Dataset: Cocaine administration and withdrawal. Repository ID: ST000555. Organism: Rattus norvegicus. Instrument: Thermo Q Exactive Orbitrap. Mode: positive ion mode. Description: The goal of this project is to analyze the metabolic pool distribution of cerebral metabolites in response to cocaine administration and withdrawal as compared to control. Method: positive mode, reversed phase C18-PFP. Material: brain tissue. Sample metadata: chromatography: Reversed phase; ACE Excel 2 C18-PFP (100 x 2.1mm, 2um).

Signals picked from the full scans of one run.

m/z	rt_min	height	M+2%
279.2	5.44	2.9e4	-
172.2	5.44	2.8e4	-
152.2	5.44	2.7e4	-
707.5	5.44	2.6e4	-
221.2	5.44	2.6e4	-
323.3	5.44	2.6e4	-
810.5	5.44	2.6e4	-
390.2	5.44	2.4e4	-
580.3	5.44	2.3e4	-
188.1	5.44	2.2e4	-
437.4	5.44	2.1e4	-
117.2	5.44	2.1e4	-
678.5	5.45	6.0e4	-
630.3	5.45	4.9e4	-
586.4	5.45	4.8e4	-
683.6	5.45	3.8e4	-
203.1	5.45	3.7e4	-
727.6	5.45	3.3e4	-
331.3	5.45	3.3e4	-
330.1	5.45	3.1e4	-
385.4	5.45	2.9e4	-
682.1	5.45	2.7e4	-
531.5	5.45	2.3e4	-
344.1	5.45	2.1e4	-
872.5	5.46	1.0e5	-
590.4	5.46	9.7e4	-
634.4	5.46	7.9e4	-
591.4	5.46	6.5e4	-
635.4	5.46	6.1e4	-
544.5	5.46	6.0e4	-
551.5	5.46	5.7e4	-
459.4	5.46	5.3e4	-
639.4	5.46	5.3e4	-
371.4	5.46	5.2e4	-
498.4	5.46	4.9e4	-
508.5	5.46	4.6e4	-
680.4	5.46	4.5e4	-
596.5	5.46	4.5e4	-
327.4	5.46	4.0e4	-
366.2	5.46	3.7e4	-
